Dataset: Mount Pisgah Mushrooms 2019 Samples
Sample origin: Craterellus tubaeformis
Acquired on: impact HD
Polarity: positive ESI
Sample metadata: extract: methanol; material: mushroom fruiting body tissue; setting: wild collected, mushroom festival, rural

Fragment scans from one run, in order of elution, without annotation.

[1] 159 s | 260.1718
70.033:0.34 | 84.999:1.00 | 91.027:0.06 | 99.016:0.04 | 103.026:0.06 | 107.023:0.08 | 119.024:0.14 | 120.054:0.07 | 124.062:0.06 | 128.035:0.06 | 130.025:0.04 | 137.035:0.05 | 143.063:0.06 | 144.022:0.05 | 144.078:0.12 | 145.044:0.08 | 147.022:0.08 | 148.024:0.05 | 153.048:0.07 | 160.053:0.05 | 161.049:0.16 | 171.044:0.14 | 188.088:0.17 | 201.094:0.18 | 230.112:0.48 | 257.018:0.04 | 258.137:0.04 | 260.172:0.13

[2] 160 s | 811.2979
338.119:0.02 | 366.117:0.04 | 411.140:0.02 | 481.185:0.02 | 491.166:0.02 | 493.185:0.05 | 509.179:0.23 | 510.181:0.08 | 519.163:0.04 | 537.175:1.00 | 538.178:0.32 | 539.175:0.06 | 555.186:0.14 | 556.189:0.04 | 667.255:0.04 | 685.263:0.14 | 686.267:0.05 | 811.298:0.23

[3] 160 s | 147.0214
65.007:0.30 | 74.992:0.05 | 91.026:1.00 | 92.029:0.07 | 101.012:0.02 | 118.017:0.04 | 119.024:0.27 | 120.027:0.04 | 121.012:0.02 | 129.019:0.04 | 147.022:0.06

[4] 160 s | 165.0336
65.007:0.08 | 91.026:1.00 | 92.029:0.05 | 95.021:0.04 | 103.026:0.03 | 105.017:0.02 | 105.042:0.05 | 119.024:0.92 | 120.027:0.05 | 147.022:0.43 | 148.025:0.03

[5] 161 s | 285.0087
65.006:0.05 | 80.019:0.03 | 92.021:0.73 | 93.024:0.03 | 108.018:1.00 | 109.022:0.04 | 110.034:0.05 | 119.024:0.03 | 129.993:0.08 | 131.990:0.03 | 147.021:0.07 | 155.989:0.92 | 156.993:0.05 | 157.984:0.03 | 200.089:0.04

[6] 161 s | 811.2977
366.117:0.04 | 429.152:0.02 | 481.184:0.03 | 491.167:0.03 | 493.184:0.03 | 509.180:0.24 | 510.174:0.07 | 519.167:0.03 | 537.176:1.00 | 538.178:0.30 | 539.179:0.06 | 555.187:0.14 | 556.190:0.05 | 667.253:0.05 | 685.264:0.14 | 686.265:0.04 | 811.298:0.27

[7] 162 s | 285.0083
65.006:0.04 | 80.019:0.02 | 92.021:0.87 | 93.024:0.05 | 108.018:1.00 | 109.020:0.03 | 110.033:0.07 | 129.992:0.12 | 131.990:0.03 | 155.989:0.84 | 156.992:0.05 | 157.987:0.02 | 200.090:0.04

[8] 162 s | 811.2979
366.115:0.03 | 481.185:0.02 | 491.167:0.02 | 493.184:0.04 | 509.180:0.23 | 510.174:0.07 | 519.164:0.03 | 537.175:1.00 | 538.177:0.29 | 539.179:0.05 | 555.186:0.14 | 556.189:0.04 | 667.251:0.03 | 685.262:0.12 | 686.268:0.05 | 811.297:0.26

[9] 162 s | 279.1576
86.067:0.23 | 93.043:0.04 | 95.057:0.04 | 98.947:0.04 | 103.027:0.12 | 105.042:0.07 | 110.044:0.04 | 115.027:0.03 | 120.055:1.00 | 121.059:0.06 | 129.044:0.05 | 129.078:0.04 | 130.040:0.05 | 148.051:0.07 | 157.041:0.04 | 172.057:0.14 | 173.038:0.03 | 178.067:0.04 | 182.044:0.05 | 188.055:0.04 | 190.068:0.05 | 190.104:0.11 | 200.051:0.11 | 218.065:0.03 | 219.098:0.06 | 249.108:0.09 | 277.140:0.05 | 279.155:0.08

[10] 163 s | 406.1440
81.004:0.05 | 84.050:0.07 | 86.068:0.10 | 99.016:0.55 | 109.002:0.16 | 120.057:0.11 | 127.014:1.00 | 128.018:0.10 | 129.077:0.06 | 130.024:0.08 | 136.053:0.08 | 143.092:0.05 | 185.078:0.05 | 226.139:0.05 | 268.088:0.05 | 271.075:0.15 | 276.116:0.05 | 289.085:0.09 | 299.072:0.08 | 338.122:0.06 | 342.074:0.05 | 366.117:0.08 | 367.119:0.05 | 383.143:0.15 | 384.139:0.08 | 393.131:0.06 | 394.130:0.07 | 404.172:0.06

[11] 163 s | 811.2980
338.120:0.02 | 366.116:0.04 | 481.184:0.03 | 491.170:0.03 | 493.185:0.05 | 509.180:0.25 | 510.176:0.07 | 519.165:0.03 | 537.175:1.00 | 538.177:0.29 | 539.180:0.05 | 555.187:0.14 | 556.189:0.04 | 667.255:0.03 | 685.265:0.11 | 686.268:0.04 | 811.297:0.26

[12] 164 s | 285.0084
65.006:0.04 | 92.021:0.76 | 93.023:0.06 | 105.042:0.02 | 108.018:1.00 | 109.022:0.06 | 110.033:0.06 | 120.030:0.03 | 120.054:0.04 | 121.060:0.04 | 129.992:0.10 | 131.990:0.03 | 155.989:0.90 | 156.992:0.05 | 157.983:0.02 | 184.056:0.02

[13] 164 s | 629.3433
84.052:0.09 | 86.067:0.44 | 129.078:0.36 | 161.070:0.07 | 172.051:0.08 | 199.162:1.00 | 200.121:0.16 | 200.165:0.15 | 201.103:0.09 | 227.160:0.43 | 228.119:0.08 | 228.161:0.16 | 274.091:0.08 | 284.187:0.12 | 286.126:0.09 | 289.176:0.16 | 343.125:0.13 | 360.214:0.16 | 371.104:0.09 | 387.154:0.10 | 425.117:0.08 | 537.181:0.10 | 542.199:0.07 | 559.218:0.09 | 572.800:0.12 | 627.230:0.09 | 627.311:0.11 | 629.338:0.21

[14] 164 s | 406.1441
81.003:0.07 | 86.068:0.06 | 99.016:0.85 | 100.020:0.08 | 109.002:0.12 | 120.055:0.08 | 127.015:1.00 | 128.017:0.07 | 240.071:0.06 | 268.074:0.07 | 271.074:0.25 | 272.072:0.05 | 278.103:0.06 | 289.086:0.07 | 316.103:0.06 | 335.114:0.06 | 338.122:0.10 | 366.117:0.12 | 367.118:0.08 | 383.143:0.23 | 384.140:0.08 | 393.127:0.16 | 404.161:0.07 | 404.210:0.06

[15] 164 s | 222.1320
91.027:0.02 | 103.028:0.04 | 106.039:0.04 | 107.023:0.14 | 116.024:0.02 | 120.056:0.04 | 133.029:0.11 | 134.036:0.34 | 135.040:0.02 | 148.053:1.00 | 149.057:0.06 | 204.120:0.05 | 222.133:0.03

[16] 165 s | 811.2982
338.120:0.02 | 366.117:0.04 | 411.141:0.02 | 481.184:0.02 | 491.170:0.03 | 493.185:0.05 | 509.179:0.26 | 510.178:0.09 | 511.179:0.02 | 519.163:0.04 | 520.155:0.02 | 537.175:1.00 | 538.177:0.28 | 539.180:0.05 | 555.187:0.14 | 556.190:0.04 | 667.252:0.04 | 685.263:0.11 | 686.266:0.04 | 811.298:0.25

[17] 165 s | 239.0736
100.048:0.12 | 105.042:0.05 | 106.039:0.04 | 118.040:0.10 | 119.036:0.13 | 120.041:0.07 | 128.045:0.10 | 130.042:0.06 | 132.047:0.09 | 133.052:0.06 | 145.053:0.06 | 146.063:0.09 | 147.069:0.23 | 148.089:0.22 | 153.116:0.05 | 163.067:0.04 | 164.051:0.16 | 165.059:0.04 | 169.077:0.07 | 175.103:1.00 | 176.107:0.13 | 177.047:0.32 | 191.062:0.58 | 192.068:0.13 | 193.089:0.04 | 220.105:0.27 | 237.108:0.68 | 239.073:0.51

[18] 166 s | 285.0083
65.006:0.04 | 80.019:0.03 | 92.021:0.71 | 93.024:0.04 | 108.018:1.00 | 109.022:0.05 | 110.034:0.07 | 129.992:0.10 | 131.989:0.04 | 155.990:0.91 | 156.993:0.05 | 157.985:0.03

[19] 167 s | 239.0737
93.042:0.10 | 105.042:0.12 | 107.023:0.06 | 118.042:0.13 | 119.037:0.11 | 130.041:0.13 | 132.051:0.08 | 146.071:0.08 | 147.067:0.14 | 148.090:0.22 | 152.045:0.07 | 153.117:0.06 | 161.084:0.10 | 163.066:0.06 | 164.051:0.19 | 169.075:0.11 | 173.051:0.08 | 175.103:0.94 | 176.105:0.09 | 177.047:0.25 | 191.062:0.50 | 192.075:0.12 | 219.098:0.14 | 220.104:0.25 | 221.109:0.07 | 231.075:0.08 | 237.109:0.50 | 239.073:1.00

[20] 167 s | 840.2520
440.095:0.02 | 538.134:0.25 | 539.137:0.07 | 564.133:0.08 | 565.135:0.02 | 566.129:1.00 | 567.132:0.30 | 568.134:0.06 | 584.140:0.11 | 585.142:0.03 | 696.207:0.02 | 714.218:0.10 | 715.220:0.04 | 838.258:0.02 | 840.252:0.31

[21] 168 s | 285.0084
65.006:0.03 | 92.021:0.65 | 93.025:0.05 | 108.018:1.00 | 109.021:0.04 | 110.035:0.07 | 129.993:0.09 | 131.990:0.03 | 155.989:0.87 | 156.992:0.04 | 157.987:0.03

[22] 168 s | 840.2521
440.095:0.03 | 536.137:0.02 | 538.134:0.29 | 539.136:0.08 | 540.138:0.02 | 564.135:0.08 | 565.137:0.02 | 566.129:1.00 | 567.132:0.28 | 568.134:0.06 | 584.141:0.13 | 585.144:0.04 | 696.206:0.02 | 714.218:0.10 | 715.221:0.04 | 838.256:0.02 | 840.251:0.27

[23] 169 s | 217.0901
83.019:0.41 | 87.014:0.02 | 99.016:0.09 | 101.032:0.21 | 111.018:0.74 | 112.023:0.04 | 113.034:0.17 | 118.039:0.10 | 127.051:0.17 | 129.029:0.02 | 137.036:0.03 | 155.048:1.00 | 156.052:0.06 | 173.061:0.43 | 217.091:0.07

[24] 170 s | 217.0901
69.002:0.02 | 83.019:0.38 | 99.016:0.05 | 101.031:0.14 | 111.018:0.65 | 112.022:0.04 | 113.034:0.18 | 127.051:0.18 | 129.030:0.03 | 137.037:0.03 | 155.048:1.00 | 156.053:0.02 | 173.060:0.40 | 217.089:0.06

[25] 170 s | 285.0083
65.007:0.04 | 80.019:0.03 | 92.021:0.74 | 93.024:0.06 | 108.018:1.00 | 109.021:0.05 | 110.034:0.06 | 129.992:0.12 | 131.990:0.02 | 155.989:0.82 | 156.993:0.04 | 157.985:0.03

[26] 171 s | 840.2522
129.077:0.02 | 268.050:0.02 | 318.079:0.02 | 440.093:0.05 | 536.142:0.03 | 537.106:0.02 | 538.134:0.32 | 539.140:0.08 | 540.144:0.02 | 564.132:0.08 | 565.134:0.03 | 566.129:1.00 | 567.133:0.28 | 568.134:0.06 | 584.142:0.14 | 585.142:0.06 | 651.185:0.03 | 696.204:0.03 | 712.225:0.03 | 713.190:0.02 | 714.217:0.33 | 715.219:0.15 | 716.230:0.02 | 840.251:0.23

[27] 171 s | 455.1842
86.066:0.02 | 193.077:0.03 | 193.116:0.04 | 207.134:0.02 | 209.076:0.03 | 221.112:0.10 | 222.118:0.07 | 223.091:0.14 | 224.095:0.03 | 237.109:0.05 | 238.115:0.08 | 239.074:1.00 | 239.123:0.07 | 240.077:0.15 | 241.080:0.03 | 251.124:0.04 | 253.141:0.29 | 254.143:0.04 | 305.138:0.03 | 404.221:0.02 | 417.233:0.03 | 421.226:0.02 | 435.243:0.20 | 436.246:0.05 | 453.255:0.46

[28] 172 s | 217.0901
83.020:0.28 | 88.996:0.08 | 91.023:0.06 | 98.946:0.06 | 99.016:0.09 | 101.032:0.14 | 110.948:0.05 | 111.017:0.76 | 112.021:0.08 | 113.035:0.29 | 119.058:0.07 | 127.049:0.09 | 128.037:0.07 | 129.031:0.09 | 135.055:0.10 | 143.049:0.08 | 144.057:0.06 | 146.086:0.05 | 154.042:0.10 | 155.048:1.00 | 161.026:0.05 | 162.033:0.08 | 170.037:0.06 | 173.061:0.35 | 178.029:0.05 | 199.047:0.05 | 200.056:0.08 | 217.088:0.07

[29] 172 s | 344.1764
183.050:0.01 | 184.057:0.05 | 185.062:0.01 | 198.073:0.01 | 228.086:0.09 | 229.090:0.02 | 242.103:0.01 | 254.141:0.02 | 282.137:0.06 | 283.138:0.01 | 300.148:0.15 | 301.152:0.03 | 326.165:0.01 | 344.176:1.00

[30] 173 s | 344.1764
72.049:0.01 | 86.067:0.02 | 95.056:0.01 | 140.085:0.01 | 158.096:0.02 | 172.055:0.01 | 184.057:0.06 | 185.063:0.06 | 185.144:0.01 | 186.071:0.01 | 188.072:0.01 | 198.073:0.02 | 210.076:0.01 | 211.081:0.01 | 212.087:0.01 | 228.087:0.08 | 229.091:0.02 | 242.101:0.01 | 254.140:0.06 | 255.144:0.01 | 270.194:0.01 | 282.137:0.14 | 283.140:0.03 | 300.148:0.13 | 301.152:0.02 | 325.161:0.01 | 326.163:0.01 | 344.176:1.00

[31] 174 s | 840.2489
223.035:0.05 | 269.036:0.04 | 284.057:0.03 | 320.094:0.03 | 321.075:0.03 | 322.107:0.03 | 354.041:0.04 | 440.093:0.13 | 458.106:0.05 | 537.102:0.19 | 538.133:0.28 | 539.136:0.07 | 564.134:0.09 | 565.096:0.26 | 566.128:0.96 | 567.133:0.25 | 568.135:0.09 | 584.137:0.16 | 585.142:0.06 | 695.177:0.11 | 696.206:0.22 | 697.207:0.11 | 712.229:0.09 | 713.184:0.21 | 714.216:1.00 | 715.219:0.37 | 716.225:0.10 | 840.247:0.29

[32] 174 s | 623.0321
120.055:0.04 | 289.932:0.05 | 331.944:0.10 | 333.938:0.05 | 351.954:0.05 | 393.963:0.16 | 413.970:0.12 | 415.967:0.11 | 455.984:0.15 | 475.988:0.18 | 477.985:0.33 | 478.980:0.04 | 540.003:0.89 | 541.010:0.10 | 558.015:0.29 | 623.032:1.00

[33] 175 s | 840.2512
238.024:0.05 | 256.060:0.04 | 264.028:0.04 | 267.023:0.04 | 284.056:0.04 | 365.118:0.04 | 366.100:0.04 | 440.096:0.10 | 458.106:0.09 | 537.099:0.17 | 538.131:0.30 | 539.140:0.10 | 564.129:0.06 | 565.100:0.20 | 566.130:0.69 | 567.131:0.19 | 568.132:0.06 | 569.140:0.04 | 584.141:0.12 | 585.141:0.04 | 695.175:0.12 | 696.209:0.19 | 712.228:0.06 | 713.187:0.16 | 714.218:1.00 | 715.218:0.44 | 716.220:0.06 | 840.245:0.18

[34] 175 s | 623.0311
289.929:0.06 | 291.927:0.06 | 311.939:0.05 | 331.945:0.12 | 351.949:0.07 | 373.955:0.04 | 393.963:0.18 | 395.959:0.04 | 413.971:0.13 | 415.967:0.11 | 455.983:0.15 | 457.977:0.08 | 475.991:0.22 | 477.985:0.38 | 540.004:0.95 | 541.007:0.09 | 558.015:0.30 | 623.032:1.00

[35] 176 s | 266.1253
105.042:0.03 | 106.039:0.06 | 108.018:0.63 | 109.023:0.04 | 118.039:0.03 | 132.056:0.07 | 133.064:0.08 | 134.036:0.06 | 146.074:0.06 | 149.061:0.04 | 155.039:0.04 | 162.071:0.04 | 170.039:0.04 | 172.092:0.03 | 174.108:1.00 | 175.110:0.10 | 192.118:0.05 | 202.104:0.07 | 209.089:0.04 | 220.116:0.29 | 227.102:0.05 | 230.102:0.48 | 231.105:0.06 | 236.090:0.07 | 246.134:0.16 | 248.113:0.18 | 264.088:0.90 | 264.146:0.04

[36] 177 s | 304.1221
86.031:0.01 | 91.026:0.01 | 95.059:0.01 | 105.041:0.01 | 107.022:0.01 | 136.016:0.01 | 156.059:0.01 | 160.031:0.01 | 162.033:0.13 | 163.037:0.01 | 168.054:0.01 | 169.044:0.01 | 173.037:0.01 | 187.023:0.02 | 187.059:0.01 | 197.041:0.02 | 198.039:0.01 | 200.055:0.01 | 208.044:0.05 | 214.068:0.01 | 215.049:0.01 | 275.083:0.03 | 276.087:0.04 | 276.126:0.01 | 277.088:0.01 | 288.090:0.04 | 289.096:0.01 | 304.122:1.00

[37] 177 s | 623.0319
289.931:0.07 | 331.943:0.10 | 351.952:0.06 | 353.946:0.04 | 393.963:0.15 | 413.970:0.11 | 415.965:0.12 | 455.981:0.15 | 457.978:0.05 | 475.992:0.14 | 477.985:0.30 | 540.003:0.88 | 541.007:0.09 | 558.016:0.28 | 623.032:1.00

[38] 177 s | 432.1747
84.014:0.08 | 86.067:0.12 | 110.044:0.08 | 113.016:0.26 | 115.992:0.08 | 120.055:0.10 | 129.042:0.11 | 130.025:0.35 | 157.046:0.54 | 159.069:0.08 | 162.002:0.29 | 171.128:0.13 | 173.111:0.07 | 182.081:0.10 | 196.063:0.08 | 199.052:0.07 | 199.126:0.08 | 200.092:0.25 | 201.104:0.15 | 217.047:1.00 | 218.052:0.11 | 233.079:0.33 | 244.140:0.16 | 256.083:0.07 | 285.115:0.29 | 287.093:0.11 | 357.138:0.23 | 430.192:0.07

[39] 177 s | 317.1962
90.026:0.03 | 98.068:0.11 | 102.027:0.04 | 130.043:0.02 | 132.058:0.07 | 144.059:0.04 | 158.096:1.00 | 159.069:0.12 | 159.099:0.07 | 184.114:0.04 | 298.225:0.07 | 315.162:0.02

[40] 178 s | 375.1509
84.014:0.10 | 86.997:0.05 | 104.974:0.04 | 113.016:0.06 | 114.011:0.14 | 123.019:0.03 | 125.046:0.06 | 130.026:0.24 | 142.007:0.03 | 154.030:0.08 | 157.047:0.24 | 158.060:0.04 | 159.026:0.21 | 160.021:1.00 | 161.024:0.06 | 162.018:0.05 | 171.056:0.19 | 176.053:0.53 | 177.054:0.04 | 196.061:0.17 | 200.037:0.03 | 217.065:0.07 | 242.067:0.06 | 246.102:0.05 | 256.084:0.06 | 355.166:0.06 | 372.170:0.14 | 373.174:0.22

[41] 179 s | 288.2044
95.057:0.03 | 105.043:0.02 | 119.060:0.03 | 140.084:0.04 | 154.101:0.15 | 158.096:0.02 | 172.113:0.13 | 210.168:0.09 | 228.180:1.00 | 229.183:0.13 | 288.204:0.16

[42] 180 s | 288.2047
91.025:0.03 | 95.058:0.04 | 119.060:0.03 | 126.103:0.02 | 140.083:0.05 | 154.101:0.16 | 172.113:0.16 | 210.167:0.08 | 228.180:1.00 | 229.182:0.13 | 288.204:0.14

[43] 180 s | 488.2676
86.067:0.31 | 87.026:0.23 | 102.028:0.09 | 112.013:0.54 | 129.079:0.04 | 130.025:0.18 | 155.096:0.14 | 156.055:0.04 | 166.066:0.05 | 183.093:0.22 | 184.052:0.24 | 200.122:0.29 | 201.127:0.03 | 208.055:0.04 | 226.066:1.00 | 227.069:0.11 | 228.117:0.05 | 244.078:0.37 | 245.081:0.04 | 245.172:0.05 | 252.121:0.07 | 270.128:0.03 | 276.123:0.05 | 294.134:0.10 | 312.145:0.12 | 329.171:0.15 | 357.167:0.04 | 485.282:0.03

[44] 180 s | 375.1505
84.015:0.11 | 86.997:0.06 | 104.973:0.06 | 107.022:0.04 | 113.016:0.10 | 114.012:0.12 | 120.055:0.07 | 130.026:0.19 | 130.044:0.06 | 142.007:0.05 | 154.027:0.09 | 157.047:0.21 | 158.058:0.04 | 159.026:0.20 | 159.061:0.04 | 160.021:1.00 | 161.024:0.05 | 171.056:0.14 | 172.057:0.05 | 176.054:0.47 | 177.057:0.04 | 196.061:0.14 | 204.120:0.04 | 217.067:0.07 | 222.134:0.08 | 242.071:0.06 | 246.102:0.05 | 373.173:0.08

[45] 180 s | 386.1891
86.067:0.07 | 87.015:0.08 | 110.045:0.04 | 120.057:0.04 | 129.079:0.05 | 137.073:0.03 | 149.072:0.03 | 156.058:0.03 | 176.048:0.03 | 184.055:0.03 | 188.045:0.03 | 188.109:0.05 | 192.049:0.03 | 198.071:0.03 | 228.140:0.03 | 236.134:0.11 | 240.086:0.03 | 254.137:0.06 | 282.138:0.39 | 283.141:0.09 | 300.148:0.49 | 301.153:0.09 | 323.041:0.03 | 327.125:0.03 | 340.179:0.03 | 384.176:0.05 | 384.231:0.04 | 386.189:1.00

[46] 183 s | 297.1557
79.024:0.08 | 91.025:0.08 | 95.057:0.09 | 102.066:0.10 | 105.043:0.11 | 106.042:0.11 | 107.023:0.17 | 120.057:0.11 | 121.040:0.09 | 122.074:0.08 | 138.070:0.11 | 147.024:0.09 | 148.056:0.12 | 172.089:0.09 | 175.091:0.08 | 184.058:0.11 | 185.065:0.25 | 230.066:0.25 | 231.073:0.08 | 235.132:0.08 | 246.134:0.24 | 247.134:0.08 | 264.147:0.17 | 265.147:0.11 | 282.139:0.31 | 295.137:0.10 | 295.196:0.15 | 297.154:1.00

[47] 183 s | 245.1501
81.015:0.28 | 91.026:0.04 | 93.043:0.02 | 95.032:0.05 | 105.043:0.06 | 107.024:0.04 | 107.059:0.05 | 115.030:0.03 | 120.055:0.04 | 131.062:0.03 | 144.060:0.03 | 145.043:0.03 | 151.099:0.07 | 159.061:0.04 | 172.057:0.27 | 173.059:0.40 | 175.067:1.00 | 176.070:0.11 | 187.056:0.13 | 215.053:0.05 | 215.090:0.08 | 225.074:0.05 | 226.078:0.02 | 227.056:0.03 | 228.059:0.09 | 243.088:0.13 | 243.143:0.18 | 245.150:0.98

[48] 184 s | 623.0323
229.137:0.05 | 269.924:0.05 | 289.929:0.05 | 290.914:0.04 | 291.926:0.05 | 331.945:0.09 | 351.951:0.07 | 353.945:0.04 | 393.964:0.19 | 395.958:0.05 | 413.971:0.12 | 415.966:0.11 | 455.984:0.15 | 457.980:0.05 | 475.989:0.18 | 477.984:0.34 | 540.005:0.89 | 541.008:0.11 | 558.014:0.27 | 559.016:0.05 | 623.032:1.00

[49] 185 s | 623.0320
269.924:0.05 | 289.931:0.06 | 291.929:0.05 | 331.944:0.13 | 333.940:0.05 | 351.953:0.06 | 353.948:0.04 | 373.957:0.05 | 393.964:0.16 | 413.970:0.14 | 415.969:0.12 | 455.984:0.15 | 457.980:0.06 | 475.990:0.18 | 477.986:0.33 | 540.004:0.92 | 541.007:0.10 | 558.016:0.29 | 623.032:1.00

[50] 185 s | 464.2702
86.068:0.07 | 95.058:0.04 | 107.059:0.05 | 109.038:0.05 | 110.045:0.47 | 120.054:0.07 | 125.071:0.05 | 130.027:0.04 | 156.055:1.00 | 157.060:0.11 | 167.085:0.04 | 190.113:0.04 | 201.106:0.05 | 218.113:0.06 | 220.124:0.04 | 264.128:0.07 | 265.141:0.06 | 280.152:0.28 | 281.152:0.06 | 300.147:0.09 | 337.199:0.04 | 384.258:0.04 | 385.263:0.04 | 400.256:0.05 | 418.264:0.05 | 446.257:0.14 | 462.251:0.06 | 464.272:0.68

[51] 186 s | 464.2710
81.039:0.03 | 84.052:0.02 | 86.066:0.02 | 95.031:0.02 | 109.038:0.08 | 110.045:0.69 | 111.048:0.07 | 112.061:0.04 | 120.054:0.04 | 125.071:0.04 | 129.076:0.02 | 156.055:1.00 | 157.057:0.06 | 159.092:0.02 | 218.111:0.05 | 218.145:0.02 | 280.152:0.28 | 281.156:0.06 | 291.182:0.03 | 352.213:0.02 | 384.257:0.05 | 446.258:0.03 | 447.259:0.03 | 462.254:0.03 | 464.271:0.37
